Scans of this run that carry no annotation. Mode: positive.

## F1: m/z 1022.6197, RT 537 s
intense (> 40 %): 365.1358. moderate (10–40 %): 366.1372 439.1981 495.2649 551.3270 663.4548 664.4538 685.4339. faint (≤ 10 %): 163.0728 343.1537 496.2689 552.3255 608.3939 665.4633 680.4773.

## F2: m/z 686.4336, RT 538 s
intense (> 40 %): 686.4363. moderate (10–40 %): 329.0797 385.1489 665.4573 666.4664 683.4723. faint (≤ 10 %): 157.1235 175.1289 214.1528 217.1453 272.1947 327.0833 328.0854 362.2394 365.1315 384.1486 440.2138 441.2016 497.2690 649.5339 667.4555 684.5345.

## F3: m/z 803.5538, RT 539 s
intense (> 40 %): 141.1124. moderate (10–40 %): 112.0848 131.0862 142.1146 283.2679 383.1424 495.2653 640.5482 733.5146 735.5095 799.6074 800.5562. faint (≤ 10 %): 173.1508 243.1676 349.2953 439.2112 543.0389 543.3911 551.3228 705.5016 734.5152 801.5521.

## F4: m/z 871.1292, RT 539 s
intense (> 40 %): 867.6527 868.1602 868.6688 869.1716 871.1343. moderate (10–40 %): 115.1135 117.0928 145.1211 173.1528 185.1261 189.1704 225.1724 231.1949 255.2330 272.1949 291.2260 302.7166 365.1282 419.2412 429.2862 464.3709 783.6384.

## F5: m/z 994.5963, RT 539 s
intense (> 40 %): 337.1037. moderate (10–40 %): 338.1065 663.4533 664.4561 685.4310. faint (≤ 10 %): 330.2445 332.1466 607.3915 608.3990 665.4575 680.4791 681.4849 682.4924 686.4462.

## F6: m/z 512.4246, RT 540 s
intense (> 40 %): 193.1201 211.1305. moderate (10–40 %): 115.0537 129.0501 177.0882 212.1354 233.0822 292.9588 469.3582. faint (≤ 10 %): 99.0431 117.0863 121.0956 135.1600 144.0811 147.1186 195.1325 213.1329 248.1250 259.1750 331.0144 337.2104 495.3935.

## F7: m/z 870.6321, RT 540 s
intense (> 40 %): 867.6584 868.1624 868.6548 870.6356. moderate (10–40 %): 115.1100 173.1531 175.1316 231.1903 232.2014 233.1745 255.2325 365.1233 371.2284. faint (≤ 10 %): 101.0954 117.0911 157.1238 185.1342 195.1173 209.1118 256.2515 307.1569 426.7154.

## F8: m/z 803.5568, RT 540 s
intense (> 40 %): 141.1126 803.5585. moderate (10–40 %): 112.0865 142.1139 158.1197 286.2094 383.1398 417.2894 495.2649 496.2605 535.2097 705.5101 734.5200 799.5847 800.5854 801.5858 801.6506. faint (≤ 10 %): 309.2668 309.9787 365.1430 365.1856 705.2302.

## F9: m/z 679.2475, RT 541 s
intense (> 40 %): 337.1043 365.1343 663.4523 664.4579. moderate (10–40 %): 327.0777 366.1377 383.1400 439.2036 440.2047 495.2659 665.4587. faint (≤ 10 %): 283.2642 307.1080 338.1068 367.1413 384.1419 496.2704 607.3929.

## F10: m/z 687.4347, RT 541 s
intense (> 40 %): 685.4366. moderate (10–40 %): 365.1386 687.4343. faint (≤ 10 %): 117.0906 118.1039 127.1487 145.1042 195.1394 204.1562 206.1413 222.1632 235.1645 252.0582 269.2474 283.1031 307.2560 315.2901 374.2607 394.2202 399.2493 442.2106 679.9906.

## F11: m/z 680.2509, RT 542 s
intense (> 40 %): 365.1356 663.4529. moderate (10–40 %): 337.1039 338.1088 366.1371 383.1399 439.2029 664.4586. faint (≤ 10 %): 327.0766 367.1390 440.2064 495.2614 496.2684 607.3829 665.4578.

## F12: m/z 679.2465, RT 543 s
intense (> 40 %): 337.1033 365.1351. moderate (10–40 %): 338.1058 366.1380 383.1382 663.4524 664.4556. faint (≤ 10 %): 283.2624 327.0748 367.1386 384.1382 439.2044 495.2647 608.3995 665.4547.

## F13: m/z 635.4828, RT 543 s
intense (> 40 %): 635.4889. moderate (10–40 %): 115.1099 173.1514 366.1389 626.9749 627.4785 627.9713 629.9568. faint (≤ 10 %): 117.0906 171.1031 283.2594 284.2653 291.2071 321.1667 325.1983 327.7575 337.1010 338.1109 365.1323 397.3882 632.5699 633.4689.

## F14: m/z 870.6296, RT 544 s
intense (> 40 %): 867.6555 868.1599 868.6559 870.6356. moderate (10–40 %): 115.1116 117.0894 122.0843 173.1519 231.1907 233.1680 289.2307 349.2627 365.1336 464.3618 561.4148 607.4922 859.1464 867.4288 867.7715. faint (≤ 10 %): 119.0933 429.2897 868.5778.

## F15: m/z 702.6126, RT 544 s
intense (> 40 %): 365.1335. moderate (10–40 %): 105.0307 163.0747 283.2657 309.2772 702.6230. faint (≤ 10 %): 99.0765 125.0923 175.1262 203.1745 217.0749 233.1838 265.1849 289.1124 310.2828 342.2524 343.1533 366.1396 398.3717 477.3860 700.5060 700.5462.

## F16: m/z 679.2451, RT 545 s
intense (> 40 %): 337.1034 365.1344. moderate (10–40 %): 338.1072 366.1373. faint (≤ 10 %): 283.2674 367.1398 383.1406 384.1403 439.1948 663.4539 664.4571 676.6093.

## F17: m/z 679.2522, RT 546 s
intense (> 40 %): 337.1038 365.1346. moderate (10–40 %): 338.1063 366.1399. faint (≤ 10 %): 283.2622 663.4526 664.4538.

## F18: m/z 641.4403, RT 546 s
intense (> 40 %): 637.9659 638.4679 638.9689. moderate (10–40 %): 639.4692 641.4498. faint (≤ 10 %): 115.1127 173.1513 233.1748 243.1776 270.2302 337.0994 389.2485 411.3613 430.2865 505.3253 508.4088 601.4232 629.4492 629.9604 630.4576 639.1467 639.8530.

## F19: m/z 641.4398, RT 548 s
intense (> 40 %): 637.9655 638.4679 638.9697. moderate (10–40 %): 629.4489 639.4692 641.4489. faint (≤ 10 %): 115.1099 161.1313 173.1544 214.1516 231.1943 243.1752 272.1976 301.7173 337.1046 411.3585 412.3666 430.2833 629.9600 637.5384 638.5540 638.8077.

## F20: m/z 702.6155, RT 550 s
intense (> 40 %): 365.1342. moderate (10–40 %): 163.0752 269.2467 309.2767 310.2798 343.1538 700.5300 702.6203. faint (≤ 10 %): 117.0520 133.0879 164.0799 204.1537 243.1011 247.2461 258.2831 283.2578 319.1822 344.1670 365.2962 698.4839 700.0419 700.8632.

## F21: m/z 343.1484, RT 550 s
intense (> 40 %): 163.0745. moderate (10–40 %): 105.0323 309.2007. faint (≤ 10 %): 106.0359 121.1003 123.0796 135.0009 135.0448 161.0925 162.9691 164.0785 187.1092 192.9613 213.1421 237.1479 260.9486 261.1071 289.2113 311.2222 325.2028 327.2209 341.2662.

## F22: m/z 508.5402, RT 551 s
intense (> 40 %): 508.5433. moderate (10–40 %): 256.2573 269.2451 284.2960 365.1342. faint (≤ 10 %): 102.0945 115.0730 133.0834 179.9770 204.1481 221.1454 233.0841 237.2334 250.2532 277.2269 314.8178 325.2061 337.1074 338.1045 379.3091 441.2863 506.3977.

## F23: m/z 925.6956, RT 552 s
intense (> 40 %): 309.2784 922.0084 922.7570 925.6997. moderate (10–40 %): 115.1112 173.1511 175.1284 231.1992 233.1768 310.2840 311.2907 337.1086 365.1280 485.3431 921.4453 922.4380 923.0123 923.4401 923.7540. faint (≤ 10 %): 272.1985 353.2990 924.0226.

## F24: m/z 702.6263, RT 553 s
intense (> 40 %): 365.1362. moderate (10–40 %): 163.0762 309.2766 343.1529 702.6238. faint (≤ 10 %): 164.0749 279.2252 296.1666 298.7554 310.2776 311.2813 337.1025 366.1431 371.0911 381.2669 417.9969 429.2825 457.4143 667.4520 699.4912 699.5762 700.5211.

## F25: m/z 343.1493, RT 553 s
intense (> 40 %): 163.0743. moderate (10–40 %): 105.0332 164.0777. faint (≤ 10 %): 99.0450 106.0381 107.9649 123.9455 153.1299 162.9207 165.0772 200.1060 217.0742 240.2314 261.1152 273.1870 279.2331 280.8966 293.2103 309.2081.

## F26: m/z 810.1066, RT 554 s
intense (> 40 %): 283.2610 311.2938 810.1140. moderate (10–40 %): 115.1113 173.1535 233.1717 284.2677 285.2686 289.2392 365.1344 366.1403 806.6636 807.5967 808.0948 808.6035. faint (≤ 10 %): 117.0876 133.0879 231.1924 292.6834 312.2979 371.2684 409.9913.

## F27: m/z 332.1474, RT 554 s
intense (> 40 %): 149.0587. moderate (10–40 %): 105.0340 150.0633. faint (≤ 10 %): 96.0389 109.9718 117.0671 132.9893 138.1512 184.8866 209.1176 211.1640 247.1054.

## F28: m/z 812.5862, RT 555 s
intense (> 40 %): 809.6155 810.1138 812.5935. moderate (10–40 %): 115.1106 117.0898 173.1522 269.7142 283.2614 284.2657 311.2989 337.1068 365.1334 808.6833 809.1192 809.5189 810.6140. faint (≤ 10 %): 350.9320 621.3948 779.5648 808.5449 808.5835 810.3455.

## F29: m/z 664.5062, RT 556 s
intense (> 40 %): 664.5081. moderate (10–40 %): 115.1082 173.1545 365.1345 655.9998 656.4994 661.5156 662.5087. faint (≤ 10 %): 117.0918 211.1753 255.2181 269.7174 301.2136 309.2789 312.2931 321.1046 356.7698 574.2134 651.5674 657.0070 661.7311 662.4731.

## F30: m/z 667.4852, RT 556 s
intense (> 40 %): 664.5092 665.0095 667.4891. moderate (10–40 %): 117.0897 173.1503 231.1946 269.7206 310.2306 351.2076 365.1402 655.9959 656.5002 658.4774 665.5157. faint (≤ 10 %): 115.1158 272.1997 311.3101 337.1074 353.0756 366.1381 658.9751 663.8174.

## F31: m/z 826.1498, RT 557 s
intense (> 40 %): 826.1497. moderate (10–40 %): 115.1115 231.2016 255.2271 263.1011 323.1868 323.2946 337.1016 365.1378 366.1389 415.2694 459.2739 531.2579 822.6377 823.0538 823.5379 823.6389 823.7557 824.5994 824.6358. faint (≤ 10 %): 141.1324 173.1568.

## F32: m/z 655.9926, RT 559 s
intense (> 40 %): 115.1110 173.1526 337.1017 338.1042 655.9976. moderate (10–40 %): 135.0004 175.1277 214.1577 231.1929 269.7183 289.2411 298.7383 301.2149 309.2763 310.2808 311.2959 328.2636 339.1102 356.7803 394.7965 401.2383 653.5195.

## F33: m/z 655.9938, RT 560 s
intense (> 40 %): 173.1523 337.1032 338.1063 655.9984. moderate (10–40 %): 115.1108 117.0906 175.1327 231.1947 269.7173 272.1969 283.2633 298.7410 299.2390 301.2201 309.2770 310.2853 327.7560 328.2595 339.1076 424.3333 653.5099 653.8492.

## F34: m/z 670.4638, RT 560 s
intense (> 40 %): 666.9878 667.4887 667.9902. moderate (10–40 %): 668.4926 670.4714. faint (≤ 10 %): 173.1529 174.1518 243.1750 272.1906 330.2368 365.1384 371.2367 387.2610 427.2995 429.2746 658.4726 658.9778 659.4796 666.5069.

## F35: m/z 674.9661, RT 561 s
intense (> 40 %): 337.1030 365.1356. faint (≤ 10 %): 163.0738 255.2324 283.1472 283.2634 335.1787 366.1336 671.4713 671.5115 672.5081 672.9956 674.9703.

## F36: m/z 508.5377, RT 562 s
intense (> 40 %): 508.5437. moderate (10–40 %): 256.2603 365.1312. faint (≤ 10 %): 102.0874 186.1773 199.1314 257.2688 267.1574 281.2400 283.1771 284.2947 289.2041 337.1033 366.1361 385.2289 402.8570 450.0960 464.2684 465.3728 489.3589 493.4002.

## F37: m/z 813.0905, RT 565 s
intense (> 40 %): 365.1358 809.6147 810.1167 810.6209 813.0967. moderate (10–40 %): 115.1118 117.0891 173.1537 231.1961 283.2629 366.1388 809.6928 811.1231. faint (≤ 10 %): 159.1361 174.1576 175.1320 284.2691 349.2584 429.2897 801.1016 803.5912 808.6708.

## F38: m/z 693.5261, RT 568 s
intense (> 40 %): 693.5276. moderate (10–40 %): 115.1115 173.1537 381.1096. faint (≤ 10 %): 117.0907 231.1865 255.2371 283.2422 284.2723 332.9275 365.1317 369.2741 382.1137 386.3029 637.4714 685.5443 688.0252 690.5341 690.5837 691.4414 691.5116 691.5331.

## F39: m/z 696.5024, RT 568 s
intense (> 40 %): 693.5297 694.0322. moderate (10–40 %): 117.0884 159.1365 173.1518 231.1947 283.2588 309.2751 381.1042 382.1103 685.0163 685.5226 686.0114 694.5327 694.5860 694.8563. faint (≤ 10 %): 233.1704 296.2213 301.1726 354.0885 360.2864 416.2387.

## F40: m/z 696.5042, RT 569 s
intense (> 40 %): 693.5297 694.0295 696.5055. moderate (10–40 %): 173.1535 381.1125 694.5333. faint (≤ 10 %): 115.1104 117.0895 231.1969 233.1699 309.2261 309.2776 353.0877 429.2805 685.0239 685.5256 686.0132 687.5768 687.9907 693.4606 693.8005 694.8546.

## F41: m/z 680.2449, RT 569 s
intense (> 40 %): 337.1029 365.1356. moderate (10–40 %): 338.1082 366.1380. faint (≤ 10 %): 367.1419.

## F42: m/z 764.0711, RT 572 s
intense (> 40 %): 283.2629 311.2925. moderate (10–40 %): 133.0856 284.2642 285.2628 307.2647 337.1021 761.5607 764.0741. faint (≤ 10 %): 101.0615 115.1124 151.1167 251.1250 309.2898 312.2935 320.3304 323.2900 338.0582 365.1324 400.9399 523.4775 760.5591.

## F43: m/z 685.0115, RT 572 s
intense (> 40 %): 173.1520 272.1960 298.7423 366.1360 367.1422 685.0156. moderate (10–40 %): 175.1349 231.1953 233.1764 269.7191 291.2110 327.7548 330.2412 338.1098 339.1107 347.2773 365.1354 368.1389 559.9299 681.4815 683.1885 683.4960.

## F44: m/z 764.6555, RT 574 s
intense (> 40 %): 283.2607 764.6541. moderate (10–40 %): 284.2634 307.2601 311.2910. faint (≤ 10 %): 117.0870 125.0967 231.1873 275.1810 337.1000 365.1379 435.0346 441.2728 452.8875 488.3249 761.5268 761.5675 762.3212 762.5538 762.5780 762.6475 762.8208.

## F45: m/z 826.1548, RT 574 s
intense (> 40 %): 826.1490. moderate (10–40 %): 116.1137 118.0930 133.1083 214.1527 233.1727 323.2921 337.1021 365.1340 366.1357 481.5104 769.3306 822.8776 823.0487 824.5793. faint (≤ 10 %): 117.0897 267.1992 428.2729 473.3027 510.8848 549.5064 823.6171.

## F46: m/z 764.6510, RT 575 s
intense (> 40 %): 283.2619 764.6575. moderate (10–40 %): 233.1732 284.2616 307.2617 311.2891 761.5494. faint (≤ 10 %): 99.0797 173.1511 214.1524 261.1144 265.1571 308.2604 365.1369 389.2770 405.9142 485.2845 495.4354 521.4536 761.7989 762.6407 762.9022.

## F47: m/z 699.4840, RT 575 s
intense (> 40 %): 696.0074 696.5099 697.0115. moderate (10–40 %): 163.0726 309.2767 697.5105 699.4873. faint (≤ 10 %): 173.1520 214.1606 231.1954 239.1534 243.1775 272.2029 343.1525 360.1870 365.1339 446.3261 687.4890 687.9918 688.4968 695.5248 697.0985.

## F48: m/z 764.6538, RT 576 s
intense (> 40 %): 283.2623 764.6599. moderate (10–40 %): 284.2632 309.2751 311.2944 312.3012 365.1365 760.6523 761.6505. faint (≤ 10 %): 135.0443 142.1117 145.0993 163.0726 173.1479 285.8592 323.2939 337.1032 411.2780 691.4771 713.5161 748.6540 762.6532.

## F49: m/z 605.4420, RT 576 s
intense (> 40 %): 365.1330. moderate (10–40 %): 261.1056 267.1566 366.1356 599.7670 600.1068 600.7657 602.4819 603.4723. faint (≤ 10 %): 115.1086 243.1734 247.1735 262.1089 262.2539 273.1924 289.2376 365.1851 367.1377 539.8551 590.5473 598.4585 598.7801.

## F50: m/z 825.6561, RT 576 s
intense (> 40 %): 825.6528. moderate (10–40 %): 115.1091 173.1500 175.1260 231.1917 233.1730 323.2952 365.1316 480.5124 822.6034. faint (≤ 10 %): 157.1185 158.1044 171.1341 185.1285 250.1739 284.2547 504.3314 591.4915 656.3661 714.9879 822.6511 823.5632.

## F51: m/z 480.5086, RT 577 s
intense (> 40 %): 480.5117. moderate (10–40 %): 141.1137 256.2614. faint (≤ 10 %): 117.1122 133.0833 135.0000 137.1016 165.9391 224.0105 244.9474 251.1344 267.1379 283.1760 312.3285 337.0992 338.1057 359.0269 421.2710 435.3633 463.3980 465.3719 478.3199.

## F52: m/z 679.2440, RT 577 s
intense (> 40 %): 337.1030 365.1347. moderate (10–40 %): 366.1388. faint (≤ 10 %): 173.1523 283.2658 338.1074 339.1094 367.1416 676.6039.

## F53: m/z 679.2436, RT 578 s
intense (> 40 %): 337.1034 365.1347. moderate (10–40 %): 366.1374. faint (≤ 10 %): 338.1060 339.1120 367.1403.

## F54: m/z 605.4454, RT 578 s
intense (> 40 %): 365.1323. moderate (10–40 %): 173.1502 184.9069 233.1758 255.2222 260.9545 261.1081 262.2531 265.1413 267.1543 280.2668 342.9148 366.1358 367.1335 397.2909 591.5696 598.1089 601.6603 602.4700 602.5453 603.4600 605.4459.

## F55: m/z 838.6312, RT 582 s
intense (> 40 %): 173.1517 309.2796 835.7054 838.6309. moderate (10–40 %): 115.1079 117.0901 175.1349 192.9513 227.1942 231.1959 269.2466 283.2634 310.2816 360.0477 429.2854 564.3839 728.0288 834.7028 835.6003 836.6174 836.7067 837.1252.

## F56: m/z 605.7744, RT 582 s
intense (> 40 %): 365.1328 605.7828. moderate (10–40 %): 115.1106 173.1536 233.1700 261.1079 263.1310 265.1383 307.2661 337.1010 366.1366 429.2761 591.3658 599.4515 599.7712 600.1128 600.4418 603.1286 603.4753 603.7884 603.9690 604.1203.

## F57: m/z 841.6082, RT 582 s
intense (> 40 %): 838.6369 839.1394 839.6389 841.6111. moderate (10–40 %): 115.1110 117.0903 173.1541 227.1971 228.2026 231.1911 233.1766 337.1043 365.1340 838.0847 839.3669. faint (≤ 10 %): 290.2322 473.3630 475.3072 543.3947 647.4523 680.6428 838.7068.

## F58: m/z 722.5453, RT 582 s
intense (> 40 %): 722.5515. moderate (10–40 %): 115.1102 231.1975 283.2628 284.2610 365.1335 381.1084 382.1116 714.0396 714.5373 720.6310 720.8816. faint (≤ 10 %): 117.0894 173.1544 175.1331 233.1735 337.1015 383.1069 719.6434 719.9990 720.2084 720.5583.

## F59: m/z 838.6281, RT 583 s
intense (> 40 %): 838.6339. moderate (10–40 %): 115.1098 173.1533 227.1958 309.2805 310.2803 311.2978 337.1039 365.1264 834.6923 835.6993 836.7126. faint (≤ 10 %): 116.1158 117.0902 231.1957 269.2455 284.2748 430.9264 474.3367 543.3749 830.7433 835.5685.

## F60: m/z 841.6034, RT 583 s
intense (> 40 %): 838.6353 839.1320 839.6379 841.6078. moderate (10–40 %): 115.1101 117.0901 173.1541 227.1990 231.1944 365.1314 366.1424 424.3237. faint (≤ 10 %): 233.1724 261.1124 297.2958 310.2792 311.2949 338.1085 420.1893 541.4066 831.1387 833.7716.

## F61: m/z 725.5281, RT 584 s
intense (> 40 %): 722.5502 723.0514 723.5555 725.5252. moderate (10–40 %): 173.1528 381.1061. faint (≤ 10 %): 115.1110 117.0898 175.1338 177.0889 234.1712 281.2491 284.2651 285.2594 337.1026 365.1273 715.0394 716.4806 721.6420 722.2010 722.3177 723.3168.

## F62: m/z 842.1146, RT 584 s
intense (> 40 %): 838.6393 839.1359 839.6382 840.1319 842.1097. moderate (10–40 %): 117.0905 173.1526 174.1558 227.1979 233.1759 365.1310 830.6187. faint (≤ 10 %): 231.1962 243.1794 270.9754 290.7234 299.2563 307.2538 371.2530 500.8502 831.6371 838.4604.

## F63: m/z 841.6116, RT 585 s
intense (> 40 %): 838.6334 839.1360 839.6387 841.6154. moderate (10–40 %): 115.1107 117.0889 173.1535 231.1890. faint (≤ 10 %): 93.9404 137.1085 174.1542 175.1327 227.1993 255.1577 289.2351 365.1307 429.2838 661.4446 679.4359 795.5556 837.7155 839.5726.

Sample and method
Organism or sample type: Homo sapiens
Instrument: maXis
Preparation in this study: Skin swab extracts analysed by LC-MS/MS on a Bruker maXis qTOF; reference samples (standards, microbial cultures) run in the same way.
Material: skin swab
Data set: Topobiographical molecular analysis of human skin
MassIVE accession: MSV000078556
